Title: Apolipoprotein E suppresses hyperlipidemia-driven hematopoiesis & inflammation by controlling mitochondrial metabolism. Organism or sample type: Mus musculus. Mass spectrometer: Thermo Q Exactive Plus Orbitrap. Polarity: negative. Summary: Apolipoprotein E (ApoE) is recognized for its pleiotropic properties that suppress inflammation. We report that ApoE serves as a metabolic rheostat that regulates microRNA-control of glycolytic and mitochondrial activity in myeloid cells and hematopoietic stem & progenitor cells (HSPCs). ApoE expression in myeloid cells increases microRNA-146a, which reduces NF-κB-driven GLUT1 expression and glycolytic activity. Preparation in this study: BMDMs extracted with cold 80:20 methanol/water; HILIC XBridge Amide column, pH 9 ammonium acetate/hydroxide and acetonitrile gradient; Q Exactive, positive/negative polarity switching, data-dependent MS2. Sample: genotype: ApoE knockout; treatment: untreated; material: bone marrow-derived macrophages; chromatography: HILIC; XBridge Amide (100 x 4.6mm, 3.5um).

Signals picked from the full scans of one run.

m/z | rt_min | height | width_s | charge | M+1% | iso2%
279.0391 | 6.48 | 8.7e5 | 12 | 1 | 10 | 28
168.0668 | 6.48 | 7.9e5 | 17 | 1 | 9 | -
161.0457 | 6.48 | 7.3e5 | 12 | - | - | -
279.0044 | 6.48 | 6.2e5 | 50 | - | - | -
175.0614 | 6.48 | 5.3e5 | 40 | 1 | 7 | -
204.0435 | 6.48 | 1.9e5 | 14 | - | - | -
238.9941 | 6.48 | 1.9e5 | 103 | - | - | -
195.0876 | 6.48 | 1.7e5 | 21 | - | - | -
92.0256 | 6.48 | 1.6e5 | 148 | - | - | -
128.0103 | 6.48 | 1.6e5 | 117 | - | - | -
127.0014 | 6.48 | 1.5e5 | 67 | - | - | -
286.9122 | 6.48 | 1.4e5 | 17 | - | - | -
218.0066 | 6.48 | 1.2e5 | 60 | - | - | -
243.0623 | 6.48 | 1.2e5 | 19 | - | - | -
273.0566 | 6.48 | 1.1e5 | 38 | - | - | -
177.0407 | 6.48 | 1.0e5 | 19 | - | - | -
236.9714 | 6.48 | 1.0e5 | 87 | - | - | -
204.0514 | 6.48 | 8.7e4 | 12 | - | - | -
314.9804 | 6.48 | 8.5e4 | 45 | - | - | -
148.0698 | 6.48 | 7.8e4 | 21 | - | - | -
229.0890 | 6.48 | 7.3e4 | 34 | - | - | -
186.0774 | 6.48 | 6.6e4 | 136 | - | - | -
243.0099 | 6.48 | 5.7e4 | 29 | - | - | -
109.0408 | 6.48 | 5.6e4 | 130 | - | - | -
176.0390 | 6.48 | 5.1e4 | 9 | - | - | -
142.9753 | 6.48 | 4.6e4 | 79 | - | - | -
200.1294 | 6.48 | 4.4e4 | 7 | - | - | -
227.1654 | 6.48 | 3.8e4 | 12 | - | - | -
208.9348 | 6.51 | 9.6e5 | 29 | - | - | -
210.9318 | 6.51 | 3.5e5 | 34 | - | - | -
126.9052 | 6.51 | 2.9e5 | 41 | - | - | -
175.0015 | 6.51 | 2.7e5 | 43 | - | - | -
170.9971 | 6.51 | 2.3e5 | 14 | - | - | -
197.0490 | 6.51 | 8.4e4 | 57 | - | - | -
119.0305 | 6.51 | 8.1e4 | 84 | - | - | -
118.0300 | 6.51 | 8.0e4 | 75 | - | - | -
156.9843 | 6.51 | 7.1e4 | 107 | - | - | -
288.9092 | 6.51 | 6.8e4 | 12 | - | - | -
215.0331 | 6.51 | 6.4e4 | 14 | - | - | -
306.0584 | 6.51 | 6.4e4 | 8 | - | - | -
110.0248 | 6.51 | 5.3e4 | 39 | - | - | -
138.0198 | 6.51 | 5.2e4 | 34 | - | - | -
141.1912 | 6.51 | 5.1e4 | 46 | - | - | -
159.0858 | 6.51 | 4.6e4 | 33 | - | - | -
220.9961 | 6.51 | 4.5e4 | 36 | - | - | -
141.3635 | 6.51 | 4.0e4 | 20 | - | - | -
174.0040 | 6.51 | 3.7e4 | 14 | - | - | -
172.0617 | 6.51 | 3.4e4 | 22 | - | - | -
187.0614 | 6.54 | 9.7e5 | 17 | 1 | 9 | -
119.0172 | 6.54 | 9.5e5 | 124 | - | - | -
122.9759 | 6.54 | 8.5e5 | 45 | - | - | -
173.0044 | 6.54 | 8.2e5 | 38 | - | - | -
135.0315 | 6.54 | 3.2e5 | 15 | - | - | -
120.0167 | 6.54 | 7.7e4 | 40 | - | - | -
181.0352 | 6.54 | 6.3e4 | 24 | - | - | -
174.1219 | 6.54 | 4.6e4 | 31 | - | - | -
124.9717 | 6.54 | 4.2e4 | 20 | - | - | -
87.0067 | 6.54 | 3.9e4 | 15 | - | - | -
83.0254 | 6.57 | 4.4e5 | 70 | - | - | -
169.8342 | 6.57 | 4.2e5 | 10 | - | - | -
135.8949 | 6.57 | 2.5e5 | 9 | - | - | -
194.9060 | 6.57 | 2.0e5 | 10 | - | - | -
171.8316 | 6.57 | 2.0e5 | 9 | - | - | -
170.8333 | 6.57 | 2.0e5 | 19 | - | - | -
153.8688 | 6.57 | 1.7e5 | 5 | - | - | -
236.9530 | 6.57 | 1.4e5 | 31 | - | - | -
141.0216 | 6.57 | 1.3e5 | 50 | - | - | -
168.8364 | 6.57 | 1.1e5 | 8 | - | - | -
137.0246 | 6.57 | 9.4e4 | 65 | - | - | -
199.0617 | 6.57 | 8.5e4 | 17 | - | - | -
111.0452 | 6.57 | 8.3e4 | 52 | - | - | -
255.0875 | 6.57 | 7.6e4 | 14 | - | - | -
315.1452 | 6.57 | 6.5e4 | 55 | - | - | -
160.8686 | 6.57 | 6.0e4 | 17 | - | - | -
199.0196 | 6.57 | 5.7e4 | 14 | - | - | -
158.8711 | 6.57 | 5.7e4 | 12 | - | - | -
115.0038 | 6.57 | 5.0e4 | 12 | - | - | -
209.0225 | 6.57 | 4.4e4 | 8 | - | - | -
140.9864 | 6.57 | 4.3e4 | 24 | - | - | -
127.0514 | 6.57 | 4.0e4 | 15 | - | - | -
178.0512 | 6.60 | 4.4e5 | 14 | - | - | -
71.0139 | 6.60 | 3.8e5 | 22 | - | - | -
96.9697 | 6.60 | 2.2e5 | 22 | - | - | -
167.0716 | 6.60 | 1.8e5 | 12 | - | - | -
273.1345 | 6.60 | 1.5e5 | 69 | - | - | -
271.1551 | 6.60 | 1.5e5 | 24 | - | - | -
99.0087 | 6.60 | 1.3e5 | 34 | - | - | -
253.0754 | 6.60 | 1.2e5 | 20 | - | - | -
157.0058 | 6.60 | 8.7e4 | 103 | - | - | -
98.9668 | 6.60 | 8.2e4 | 8 | - | - | -
170.0825 | 6.60 | 7.8e4 | 22 | - | - | -
156.9448 | 6.60 | 7.4e4 | 31 | - | - | -
198.0887 | 6.60 | 7.4e4 | 15 | - | - | -
174.8290 | 6.60 | 4.3e4 | 7 | - | - | -
112.0517 | 6.63 | 1.0e6 | 12 | - | - | -
234.9759 | 6.63 | 2.8e5 | 87 | - | - | -
172.8301 | 6.63 | 9.0e4 | 17 | - | - | -
329.1612 | 6.63 | 7.2e4 | 22 | - | - | -
373.1513 | 6.63 | 6.7e4 | 8 | - | - | -
239.1055 | 6.63 | 6.3e4 | 50 | - | - | -
238.0756 | 6.63 | 5.2e4 | 12 | - | - | -
267.0642 | 6.63 | 4.0e4 | 7 | - | - | -
166.0181 | 6.65 | 9.0e5 | 14 | - | - | -
257.1761 | 6.65 | 3.0e5 | 10 | - | - | -
191.8584 | 6.65 | 2.2e5 | 12 | - | - | -
285.0376 | 6.65 | 2.2e5 | 17 | - | - | -
178.0183 | 6.65 | 1.8e5 | 12 | - | - | -
165.0195 | 6.65 | 1.7e5 | 20 | - | - | -
193.8543 | 6.65 | 1.0e5 | 12 | - | - | -
321.0147 | 6.65 | 9.6e4 | 15 | - | - | -
284.0051 | 6.65 | 8.5e4 | 14 | - | - | -
287.0346 | 6.65 | 7.9e4 | 19 | - | - | -
159.9394 | 6.68 | 5.2e5 | 19 | - | - | -
285.1347 | 6.68 | 3.7e5 | 15 | 1 | 17 | -
161.9359 | 6.68 | 2.1e5 | 14 | - | - | -
163.0242 | 6.68 | 1.8e5 | 19 | - | - | -
190.0375 | 6.68 | 8.5e4 | 24 | - | - | -
190.8595 | 6.68 | 7.5e4 | 10 | - | - | -
60.0200 | 6.68 | 6.8e4 | 15 | - | - | -
61.0204 | 6.68 | 5.9e4 | 21 | - | - | -
323.0114 | 6.68 | 5.3e4 | 17 | - | - | -
168.0139 | 6.68 | 4.4e4 | 7 | - | - | -
189.8617 | 6.71 | 2.9e5 | 14 | - | - | -
271.1189 | 6.71 | 1.9e5 | 15 | - | - | -
103.0245 | 6.71 | 1.7e5 | 10 | - | - | -
60.0181 | 6.71 | 1.5e5 | 10 | - | - | -
119.0395 | 6.71 | 6.6e4 | 26 | - | - | -
115.0209 | 6.71 | 4.8e4 | 8 | - | - | -
284.0412 | 6.71 | 4.3e4 | 15 | - | - | -
144.0457 | 6.71 | 3.4e4 | 22 | - | - | -
218.0313 | 6.74 | 6.8e5 | 8 | - | - | -
103.0401 | 6.74 | 6.0e5 | 14 | - | - | -
219.0276 | 6.74 | 5.7e5 | 8 | - | - | -
233.0454 | 6.74 | 3.8e5 | 10 | - | - | -
262.0382 | 6.74 | 2.9e5 | 8 | - | - | -
137.9914 | 6.74 | 2.7e5 | 17 | - | - | -
217.0350 | 6.74 | 2.6e5 | 10 | - | - | -
232.0491 | 6.74 | 2.3e5 | 10 | - | - | -
161.8424 | 6.74 | 2.2e5 | 12 | - | - | -
159.8454 | 6.74 | 2.1e5 | 10 | - | - | -
263.0346 | 6.74 | 2.0e5 | 10 | - | - | -
131.0137 | 6.74 | 1.9e5 | 10 | - | - | -
164.0422 | 6.74 | 1.7e5 | 14 | - | - | -
261.0419 | 6.74 | 1.4e5 | 8 | - | - | -
199.0089 | 6.74 | 1.3e5 | 15 | - | - | -
225.0053 | 6.74 | 1.2e5 | 12 | - | - | -
130.0173 | 6.74 | 1.2e5 | 12 | - | - | -
191.0350 | 6.74 | 1.1e5 | 8 | - | - | -
175.0207 | 6.74 | 1.0e5 | 8 | - | - | -
173.0244 | 6.74 | 1.0e5 | 7 | - | - | -
174.0243 | 6.74 | 9.5e4 | 8 | - | - | -
119.0312 | 6.74 | 7.9e4 | 70 | - | - | -
252.9979 | 6.74 | 7.8e4 | 21 | - | - | -
142.9250 | 6.74 | 6.8e4 | 17 | - | - | -
373.0810 | 6.74 | 6.7e4 | 17 | - | - | -
211.0978 | 6.74 | 4.3e4 | 12 | - | - | -
162.0278 | 6.74 | 4.0e4 | 17 | - | - | -
148.0440 | 6.74 | 3.3e4 | 22 | - | - | -
120.0351 | 6.77 | 4.0e5 | 22 | - | - | -
91.0303 | 6.77 | 2.0e5 | 10 | - | - | -
170.8295 | 6.77 | 1.8e5 | 10 | - | - | -
526.1656 | 6.77 | 1.2e5 | 19 | - | - | -
242.9613 | 6.77 | 8.1e4 | 48 | - | - | -
186.1137 | 6.77 | 5.7e4 | 51 | - | - | -
107.0215 | 6.77 | 4.7e4 | 8 | - | - | -
303.2333 | 6.77 | 4.2e4 | 41 | - | - | -
97.0407 | 6.77 | 4.2e4 | 14 | - | - | -
335.1505 | 6.77 | 4.0e4 | 12 | - | - | -
135.8949 | 6.80 | 9.9e5 | 5 | - | - | -
160.8422 | 6.80 | 7.6e5 | 19 | - | - | -
190.0545 | 6.80 | 6.8e5 | 7 | - | - | -
292.0232 | 6.80 | 3.6e5 | 22 | 1 | 13 | 32
217.0114 | 6.80 | 3.6e5 | 43 | - | - | -
315.1816 | 6.80 | 3.1e5 | 7 | - | - | -
137.8920 | 6.80 | 2.8e5 | 7 | - | - | -
357.1562 | 6.80 | 2.4e5 | 7 | - | - | -
243.1603 | 6.80 | 1.9e5 | 15 | - | - | -
287.1502 | 6.80 | 1.8e5 | 19 | - | - | -
159.0301 | 6.80 | 1.8e5 | 41 | - | - | -
174.8611 | 6.80 | 1.7e5 | 10 | - | - | -
153.8687 | 6.80 | 1.5e5 | 10 | - | - | -
178.8592 | 6.80 | 1.5e5 | 12 | - | - | -
225.9995 | 6.80 | 1.3e5 | 9 | - | - | -
357.0623 | 6.80 | 1.3e5 | 7 | - | - | -
221.0822 | 6.80 | 1.2e5 | 19 | - | - | -
203.0348 | 6.80 | 1.2e5 | 10 | - | - | -
257.0588 | 6.80 | 1.1e5 | 8 | - | - | -
301.1660 | 6.80 | 1.1e5 | 26 | - | - | -
219.0083 | 6.80 | 1.0e5 | 22 | - | - | -
179.8605 | 6.80 | 9.9e4 | 12 | - | - | -
199.0009 | 6.80 | 9.4e4 | 20 | - | - | -
157.9085 | 6.80 | 9.1e4 | 10 | - | - | -
237.0537 | 6.80 | 8.4e4 | 22 | - | - | -
176.0389 | 6.80 | 7.8e4 | 8 | - | - | -
202.0385 | 6.80 | 7.2e4 | 8 | - | - | -
182.8569 | 6.80 | 7.0e4 | 12 | - | - | -
217.0503 | 6.80 | 6.6e4 | 10 | - | - | -
216.0148 | 6.80 | 5.8e4 | 19 | - | - | -
158.8468 | 6.80 | 5.6e4 | 15 | - | - | -
345.1561 | 6.80 | 5.5e4 | 12 | - | - | -
299.1867 | 6.80 | 4.5e4 | 22 | - | - | -
141.0630 | 6.80 | 4.5e4 | 9 | - | - | -
223.0745 | 6.80 | 4.3e4 | 43 | - | - | -
200.9978 | 6.80 | 4.3e4 | 9 | - | - | -
191.0199 | 6.80 | 3.9e4 | 17 | - | - | -
138.0198 | 6.80 | 3.8e4 | 12 | - | - | -
239.0597 | 6.80 | 3.7e4 | 12 | - | - | -
269.1396 | 6.80 | 3.6e4 | 12 | - | - | -
116.9726 | 6.82 | 9.5e5 | 24 | - | - | -
139.9977 | 6.82 | 6.6e5 | 10 | - | - | -
162.8395 | 6.82 | 6.0e5 | 19 | - | - | -
132.9465 | 6.82 | 5.3e5 | 15 | - | - | -
132.9003 | 6.82 | 4.3e5 | 7 | - | - | -
118.9696 | 6.82 | 2.8e5 | 22 | - | - | -
197.8081 | 6.82 | 2.6e5 | 7 | - | - | -
192.9588 | 6.82 | 2.0e5 | 17 | - | - | -
180.8597 | 6.82 | 1.9e5 | 14 | - | - | -
195.8110 | 6.82 | 1.8e5 | 9 | - | - | -
134.9435 | 6.82 | 1.6e5 | 19 | - | - | -
177.8602 | 6.82 | 1.5e5 | 12 | - | - | -
176.9812 | 6.82 | 1.2e5 | 15 | - | - | -
204.9426 | 6.82 | 1.2e5 | 19 | - | - | -
199.8052 | 6.82 | 1.1e5 | 7 | - | - | -
176.8590 | 6.82 | 9.5e4 | 10 | - | - | -
168.8578 | 6.82 | 8.9e4 | 9 | - | - | -
155.8658 | 6.82 | 8.6e4 | 9 | - | - | -
166.8608 | 6.82 | 8.1e4 | 7 | - | - | -
152.8838 | 6.82 | 8.0e4 | 9 | - | - | -
182.8616 | 6.82 | 7.8e4 | 10 | - | - | -
150.8868 | 6.82 | 7.7e4 | 9 | - | - | -
194.9558 | 6.82 | 7.6e4 | 10 | - | - | -
139.0013 | 6.82 | 7.3e4 | 9 | - | - | -
182.8346 | 6.82 | 6.3e4 | 7 | - | - | -
313.1661 | 6.82 | 5.9e4 | 24 | - | - | -
243.0076 | 6.82 | 5.5e4 | 10 | - | - | -
244.9675 | 6.82 | 5.0e4 | 12 | - | - | -
178.9784 | 6.82 | 4.7e4 | 17 | - | - | -
119.0254 | 6.82 | 4.2e4 | 15 | - | - | -
181.0508 | 6.82 | 4.1e4 | 14 | - | - | -
199.9644 | 6.85 | 5.1e5 | 12 | - | - | -
132.8865 | 6.85 | 4.4e5 | 21 | - | - | -
218.9713 | 6.85 | 2.0e5 | 10 | 1 | 20 | 41
278.9380 | 6.85 | 1.4e5 | 30 | 1 | 31 | 44
217.9750 | 6.85 | 8.6e4 | 10 | - | - | -
119.0310 | 6.85 | 6.6e4 | 28 | - | - | -
184.8318 | 6.85 | 6.1e4 | 9 | - | - | -
203.9462 | 6.85 | 5.7e4 | 17 | - | - | -
238.9129 | 6.85 | 5.7e4 | 19 | - | - | -
198.9680 | 6.85 | 5.2e4 | 10 | - | - | -
173.9680 | 6.88 | 7.9e5 | 15 | - | - | -
164.9841 | 6.88 | 4.8e5 | 19 | - | - | -
175.9648 | 6.88 | 3.8e5 | 14 | 1 | 9 | 17
163.9878 | 6.88 | 2.1e5 | 17 | - | - | -
208.9910 | 6.88 | 1.4e5 | 22 | - | - | -
134.8838 | 6.88 | 7.2e4 | 17 | - | - | -
277.9417 | 6.88 | 7.2e4 | 33 | - | - | -
285.9721 | 6.88 | 5.8e4 | 24 | - | - | -
182.9947 | 6.88 | 3.9e4 | 14 | - | - | -
178.9583 | 6.88 | 3.3e4 | 12 | - | - | -
207.9947 | 6.91 | 1.1e5 | 15 | - | - | -
286.9683 | 6.91 | 9.6e4 | 21 | - | - | -
252.0017 | 6.91 | 6.1e4 | 22 | - | - | -
266.9976 | 6.91 | 5.8e4 | 10 | - | - | -
173.0044 | 6.94 | 3.3e5 | 28 | - | - | -
175.0014 | 6.94 | 1.2e5 | 26 | - | - | -
157.0368 | 6.97 | 8.3e5 | 16 | 1 | 6 | -
257.1396 | 6.97 | 4.7e5 | 34 | 1 | 15 | -
193.0135 | 6.97 | 8.8e4 | 14 | - | - | -
170.9114 | 6.97 | 8.3e4 | 31 | - | - | -
114.0310 | 6.97 | 3.3e4 | 12 | - | - | -
349.0364 | 7.00 | 4.5e4 | 19 | - | - | -
96.9874 | 7.08 | 9.9e5 | 14 | - | - | -
72.9433 | 7.14 | 1.0e6 | 14 | - | - | -
241.9650 | 7.14 | 4.1e4 | 50 | - | - | -
213.1134 | 7.14 | 3.4e4 | 14 | - | - | -
94.9251 | 7.17 | 1.0e6 | 33 | - | - | -
139.9847 | 7.17 | 1.2e5 | 19 | - | - | -
243.1602 | 7.20 | 1.3e5 | 12 | - | - | -
157.0275 | 7.20 | 8.9e4 | 16 | - | - | -
133.0524 | 7.20 | 6.9e4 | 26 | - | - | -
115.0402 | 7.29 | 6.1e5 | 26 | 1 | 5 | -
357.0623 | 7.29 | 4.9e4 | 7 | - | - | -
151.0263 | 7.32 | 1.8e5 | 14 | - | - | -
203.0828 | 7.32 | 5.6e4 | 14 | - | - | -
75.0089 | 7.35 | 4.2e5 | 21 | - | - | -
423.1240 | 7.35 | 7.4e4 | 9 | - | - | -
496.9930 | 7.35 | 6.8e4 | 29 | - | - | -
839.3455 | 7.35 | 4.7e4 | 28 | - | - | -
659.9993 | 7.35 | 4.1e4 | 29 | - | - | -
128.0301 | 7.38 | 4.9e4 | 16 | - | - | -
836.5160 | 7.38 | 4.2e4 | 26 | - | - | -
243.1238 | 7.41 | 1.6e5 | 12 | - | - | -
693.3405 | 7.41 | 9.9e4 | 27 | - | - | -
164.0719 | 7.43 | 4.9e5 | 15 | 1 | 10 | -
497.6592 | 7.43 | 1.3e5 | 33 | - | - | -
408.9878 | 7.43 | 8.1e4 | 28 | - | - | -
239.0595 | 7.43 | 7.7e4 | 16 | - | - | -
696.6687 | 7.43 | 7.6e4 | 33 | - | - | -
481.3226 | 7.43 | 4.2e4 | 22 | - | - | -
838.5134 | 7.43 | 4.1e4 | 28 | - | - | -
328.4846 | 7.46 | 2.1e5 | 35 | - | - | -
108.9198 | 7.46 | 1.6e5 | 35 | - | - | -
498.3250 | 7.46 | 1.5e5 | 33 | - | - | -
200.0485 | 7.46 | 1.2e5 | 15 | - | - | -
500.3219 | 7.46 | 1.2e5 | 31 | - | - | -
696.0028 | 7.46 | 1.1e5 | 28 | - | - | -
357.9820 | 7.46 | 1.1e5 | 29 | - | - | -
353.9876 | 7.46 | 7.4e4 | 26 | - | - | -
640.3348 | 7.46 | 5.7e4 | 17 | - | - | -
426.3230 | 7.46 | 5.3e4 | 29 | - | - | -
518.6553 | 7.46 | 4.4e4 | 24 | - | - | -
202.0456 | 7.46 | 4.3e4 | 14 | - | - | -
352.9891 | 7.46 | 3.7e4 | 28 | - | - | -
425.6575 | 7.46 | 3.3e4 | 22 | - | - | -
174.0459 | 7.49 | 1.8e5 | 9 | - | - | -
199.9704 | 7.49 | 8.6e4 | 35 | - | - | -
299.9858 | 7.49 | 7.3e4 | 29 | - | - | -
434.4910 | 7.49 | 4.6e4 | 22 | - | - | -
660.6647 | 7.49 | 4.4e4 | 22 | - | - | -
767.3407 | 7.49 | 4.2e4 | 22 | - | - | -
146.9671 | 7.49 | 4.1e4 | 33 | - | - | -
604.3310 | 7.49 | 3.7e4 | 10 | - | - | -
152.0024 | 7.52 | 2.0e5 | 28 | - | - | -
176.0430 | 7.52 | 1.2e5 | 7 | - | - | -
127.9436 | 7.52 | 7.6e4 | 29 | - | - | -
836.6829 | 7.52 | 6.2e4 | 22 | - | - | -
488.4927 | 7.52 | 6.1e4 | 29 | - | - | -
332.4786 | 7.52 | 6.0e4 | 28 | - | - | -
225.9994 | 7.52 | 5.7e4 | 9 | - | - | -
110.9169 | 7.52 | 4.9e4 | 29 | - | - | -
623.9980 | 7.52 | 3.7e4 | 24 | - | - | -
443.9899 | 7.52 | 3.3e4 | 33 | - | - | -
75.0089 | 7.55 | 8.7e5 | 12 | - | - | -
131.0351 | 7.55 | 7.5e5 | 12 | - | - | -
458.1066 | 7.55 | 1.3e5 | 10 | - | - | -
91.9669 | 7.55 | 9.3e4 | 38 | - | - | -
837.3486 | 7.55 | 7.2e4 | 26 | - | - | -
61.9903 | 7.55 | 5.9e4 | 10 | - | - | -
550.6614 | 7.55 | 5.1e4 | 14 | - | - | -
677.6696 | 7.55 | 4.6e4 | 15 | - | - | -
692.0086 | 7.55 | 4.0e4 | 28 | - | - | -
678.3350 | 7.55 | 3.8e4 | 22 | - | - | -
553.9916 | 7.55 | 3.7e4 | 29 | - | - | -
87.9729 | 7.58 | 9.7e5 | 38 | - | - | -
195.9763 | 7.58 | 8.5e5 | 36 | - | - | -
89.9698 | 7.58 | 6.8e5 | 38 | - | - | -
193.9792 | 7.58 | 6.5e5 | 38 | - | - | -
197.9733 | 7.58 | 4.3e5 | 33 | - | - | -
144.9701 | 7.58 | 3.7e5 | 36 | - | - | -
329.4832 | 7.58 | 2.9e5 | 35 | - | - | -
123.9494 | 7.58 | 2.4e5 | 36 | - | - | -
356.9834 | 7.58 | 2.3e5 | 31 | - | - | -
125.9465 | 7.58 | 2.1e5 | 36 | - | - | -
301.9829 | 7.58 | 1.7e5 | 29 | - | - | -
499.6563 | 7.58 | 1.7e5 | 31 | - | - | -
106.9228 | 7.58 | 1.5e5 | 36 | - | - | -
409.9866 | 7.58 | 1.5e5 | 29 | - | - | -
464.9868 | 7.58 | 1.4e5 | 29 | 1 | 26 | 25
694.6713 | 7.58 | 1.3e5 | 33 | - | - | -
303.9800 | 7.58 | 1.3e5 | 29 | - | - | -
327.4861 | 7.58 | 1.2e5 | 36 | - | - | -
460.9926 | 7.58 | 1.1e5 | 29 | - | - | -
694.0060 | 7.58 | 1.1e5 | 31 | 1 | 36 | -
517.9897 | 7.58 | 1.1e5 | 28 | - | - | -
250.9763 | 7.58 | 1.1e5 | 31 | - | - | -
515.9924 | 7.58 | 1.0e5 | 27 | 1 | 54 | -
489.4913 | 7.58 | 9.9e4 | 29 | - | - | -
411.9835 | 7.58 | 9.1e4 | 15 | - | - | -
517.3243 | 7.58 | 8.9e4 | 9 | - | - | -
383.4850 | 7.58 | 8.5e4 | 28 | - | - | -
437.4866 | 7.58 | 7.8e4 | 29 | - | - | -
358.9803 | 7.58 | 7.7e4 | 29 | - | - | -
426.9885 | 7.58 | 7.4e4 | 29 | - | - | -
427.6543 | 7.58 | 7.4e4 | 35 | - | - | -
692.6744 | 7.58 | 7.3e4 | 28 | - | - | -
436.4882 | 7.58 | 7.1e4 | 29 | - | - | -
658.6682 | 7.58 | 6.6e4 | 14 | - | - | -
446.6530 | 7.58 | 6.5e4 | 17 | - | - | -
445.3214 | 7.58 | 6.0e4 | 24 | - | - | -
428.9853 | 7.58 | 6.0e4 | 17 | - | - | -
551.9924 | 7.58 | 5.3e4 | 17 | - | - | -
553.3243 | 7.58 | 4.9e4 | 29 | - | - | -
732.0038 | 7.58 | 4.8e4 | 21 | - | - | -
438.4851 | 7.58 | 4.8e4 | 22 | - | - | -
730.6728 | 7.58 | 4.5e4 | 10 | - | - | -
492.4867 | 7.58 | 4.4e4 | 22 | - | - | -
496.3283 | 7.58 | 4.4e4 | 26 | - | - | -
642.3325 | 7.58 | 4.2e4 | 10 | - | - | -
839.0115 | 7.58 | 4.0e4 | 26 | - | - | -
587.9975 | 7.58 | 3.7e4 | 15 | - | - | -
784.3431 | 7.58 | 3.6e4 | 28 | - | - | -
481.9882 | 7.58 | 3.5e4 | 29 | - | - | -
428.3202 | 7.60 | 7.0e4 | 29 | - | - | -
641.6670 | 7.60 | 5.4e4 | 19 | - | - | -
305.9770 | 7.60 | 5.3e4 | 26 | - | - | -
551.3276 | 7.60 | 5.0e4 | 15 | - | - | -
112.9993 | 7.60 | 4.7e4 | 26 | - | - | -
515.3268 | 7.60 | 4.2e4 | 28 | - | - | -
62.9853 | 7.60 | 4.1e4 | 17 | - | - | -
464.3202 | 7.60 | 3.5e4 | 17 | - | - | -
